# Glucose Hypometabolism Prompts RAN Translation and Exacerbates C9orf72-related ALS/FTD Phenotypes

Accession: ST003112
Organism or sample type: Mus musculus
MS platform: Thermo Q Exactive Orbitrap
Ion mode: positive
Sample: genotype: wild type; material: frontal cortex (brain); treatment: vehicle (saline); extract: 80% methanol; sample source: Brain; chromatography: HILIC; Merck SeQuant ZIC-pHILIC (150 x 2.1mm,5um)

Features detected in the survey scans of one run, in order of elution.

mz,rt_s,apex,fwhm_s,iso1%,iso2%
334.973,535,5.0e4,10,-,-
145.985,535,4.3e4,38,-,-
180.076,535,4.0e4,11,-,-
246.973,535,3.7e4,10,-,-
140.047,535,3.5e4,9,-,-
204.062,535,3.0e4,9,-,-
119.083,535,2.3e4,6,-,-
244.128,536,4.5e5,13,9,-
122.060,536,9.1e4,24,-,-
201.097,536,7.4e4,11,-,-
87.044,536,6.8e4,15,-,-
225.115,536,2.9e4,10,-,-
218.102,536,2.5e4,14,-,-
197.089,537,2.0e5,14,-,-
127.086,537,9.0e4,47,-,-
294.143,537,7.5e4,11,-,-
112.075,537,5.4e4,36,-,-
230.113,537,5.2e4,10,-,-
118.082,537,3.6e4,14,-,-
103.050,537,3.5e4,11,-,-
213.063,537,3.0e4,13,-,-
186.995,537,2.6e4,39,-,-
136.021,537,2.4e4,33,-,-
146.980,539,4.2e5,43,6,-
103.086,539,1.5e5,41,-,-
340.196,539,7.2e4,13,-,-
212.148,539,3.7e4,31,-,-
272.133,539,3.0e4,10,-,-
247.095,539,2.7e4,34,-,-
274.113,539,2.6e4,10,-,-
154.049,539,2.5e4,28,-,-
163.139,539,2.4e4,9,-,-
218.113,540,1.4e5,17,-,-
277.088,540,9.1e4,13,-,-
296.095,540,9.1e4,10,-,-
117.065,540,4.7e4,28,-,-
174.112,540,3.2e4,34,-,-
200.102,540,2.4e4,14,-,-
176.127,541,4.5e5,12,10,-
291.117,541,1.5e5,33,-,-
177.086,541,9.9e4,10,-,-
233.914,541,6.8e4,34,-,-
173.078,541,5.3e4,38,-,-
162.087,541,4.7e4,12,-,-
210.088,541,3.1e4,10,-,-
95.060,542,4.6e5,65,6,-
151.096,542,2.0e5,49,-,-
90.091,542,1.7e5,38,-,-
280.138,542,9.3e4,38,-,-
190.107,542,8.4e4,33,-,-
406.130,542,6.1e4,13,-,-
338.181,542,5.6e4,17,-,-
108.068,542,4.4e4,41,-,-
158.081,542,4.1e4,36,-,-
271.073,542,3.6e4,36,-,-
266.122,542,3.0e4,14,-,-
277.121,542,2.9e4,9,-,-
205.081,542,2.8e4,20,-,-
146.092,542,2.7e4,32,-,-
298.095,542,2.4e4,26,-,-
284.133,544,4.5e5,13,10,-
213.097,544,4.4e5,22,8,-
268.103,544,2.2e5,39,10,-
160.071,544,1.1e5,9,-,-
152.070,544,6.3e4,42,-,-
127.105,544,6.2e4,31,-,-
99.055,544,5.3e4,46,-,-
215.063,544,3.8e4,10,-,-
241.128,544,3.6e4,13,-,-
441.153,544,3.4e4,12,-,-
405.198,544,3.2e4,38,-,-
216.133,544,2.3e4,9,-,-
216.079,544,2.3e4,36,-,-
124.086,545,3.9e5,43,-,-
205.068,545,1.9e5,12,-,-
170.969,545,1.9e5,13,-,-
174.033,545,1.6e5,22,-,-
596.214,545,7.0e4,12,37,-
248.123,545,6.5e4,14,-,-
211.996,545,5.7e4,14,-,-
117.102,545,5.3e4,44,-,-
168.065,545,4.1e4,38,-,-
106.081,545,3.9e4,8,-,-
235.128,545,3.5e4,10,-,-
189.123,545,3.3e4,17,-,-
234.144,545,2.8e4,12,-,-
466.918,545,2.5e4,9,-,-
142.049,545,2.4e4,34,-,-
188.091,546,6.6e4,12,-,-
191.102,546,4.4e4,13,-,-
186.943,546,3.9e4,12,-,-
368.127,546,3.9e4,8,-,-
407.109,546,3.8e4,10,-,-
294.153,546,2.5e4,33,-,-
194.102,548,1.8e5,13,-,-
144.076,548,5.3e4,15,-,-
281.112,548,3.4e4,10,-,-
194.048,548,2.8e4,18,-,-
92.070,548,2.6e4,37,-,-
226.079,548,2.4e4,10,-,-
147.076,549,2.5e5,23,-,-
154.086,549,2.2e5,30,9,-
290.159,549,1.5e5,18,15,-
140.070,549,9.5e4,12,-,-
105.074,549,8.3e4,38,-,-
232.128,549,5.1e4,12,-,-
302.158,549,3.7e4,12,-,-
234.096,549,2.8e4,18,-,-
207.077,549,2.5e4,15,-,-
197.053,550,3.6e5,12,7,-
158.044,550,3.8e4,13,-,-
178.118,550,3.2e4,14,-,-
213.026,550,2.7e4,9,-,-
161.070,550,2.5e4,32,-,-
223.092,551,4.1e5,14,7,-
175.071,551,1.7e5,10,-,-
261.047,551,1.3e5,14,-,-
106.081,551,8.2e4,13,-,-
240.118,551,4.0e4,12,-,-
230.139,551,3.9e4,41,-,-
142.086,551,3.8e4,42,-,-
125.090,551,3.0e4,36,-,-
147.112,551,2.7e4,15,-,-
457.110,551,2.5e4,12,-,-
106.082,553,1.2e5,11,-,-
106.091,553,4.3e4,13,-,-
273.070,553,3.4e4,13,-,-
247.139,554,4.3e5,14,9,-
257.096,554,3.8e5,13,-,-
207.123,554,1.2e5,49,-,-
113.071,554,6.9e4,46,-,-
209.034,554,6.3e4,15,-,-
207.097,554,5.4e4,11,-,-
70.065,554,5.1e4,18,-,-
198.167,554,4.1e4,49,-,-
365.173,554,3.8e4,12,-,-
239.138,554,3.7e4,37,-,-
146.018,554,3.7e4,34,-,-
371.112,554,3.1e4,13,-,-
163.125,554,2.6e4,12,-,-
276.143,555,2.6e5,10,13,-
260.171,555,1.2e5,16,-,-
109.076,555,8.1e4,44,-,-
322.909,555,6.5e4,37,-,-
261.143,555,5.6e4,9,-,-
235.114,555,4.5e4,13,-,-
231.096,555,3.6e4,6,-,-
152.081,555,3.0e4,42,-,-
211.032,555,2.9e4,14,-,-
159.076,555,2.9e4,34,-,-
134.071,555,2.7e4,34,-,-
208.132,555,2.3e4,42,-,-
156.076,557,2.3e5,24,-,-
172.152,557,7.2e4,47,-,-
400.886,557,2.5e4,23,-,-
184.063,558,3.9e5,15,-,-
174.087,558,3.2e5,11,6,-
263.073,558,2.3e5,11,11,-
243.108,558,1.3e5,8,-,-
230.113,558,1.2e5,9,-,-
188.034,558,1.1e5,9,-,-
214.090,558,1.0e5,39,-,-
106.090,558,1.0e5,18,-,-
177.086,558,8.0e4,9,-,-
186.123,558,7.9e4,39,-,-
168.076,558,7.8e4,34,-,-
206.102,558,7.7e4,9,-,-
307.094,558,5.6e4,9,-,-
321.164,558,5.6e4,13,-,-
149.026,558,4.7e4,9,-,-
229.117,558,4.0e4,28,-,-
202.070,558,3.6e4,6,-,-
308.090,558,3.3e4,34,-,-
241.079,558,3.0e4,5,-,-
89.071,558,2.8e4,34,-,-
112.086,559,3.7e5,41,-,-
234.076,559,2.5e5,88,-,-
233.149,559,2.5e5,9,-,-
163.053,559,1.9e5,36,-,-
262.127,559,1.3e5,9,-,-
276.191,559,1.1e5,7,-,-
231.144,559,1.1e5,11,-,-
168.122,559,9.7e4,44,-,-
162.076,559,9.3e4,39,-,-
317.105,559,9.1e4,6,-,-
198.974,559,8.0e4,6,-,-
155.081,559,7.2e4,42,-,-
107.083,559,6.9e4,13,-,-
167.081,559,6.5e4,43,-,-
250.050,559,4.0e4,46,-,-
126.066,559,3.5e4,43,-,-
205.118,559,3.4e4,5,-,-
273.107,559,3.0e4,5,-,-
230.230,559,2.5e4,41,-,-
180.086,559,2.5e4,17,-,-
198.088,560,3.3e5,9,9,-
203.138,560,3.2e5,9,-,-
198.042,560,1.4e5,11,-,-
317.173,560,7.6e4,13,-,-
186.184,560,5.8e4,57,-,-
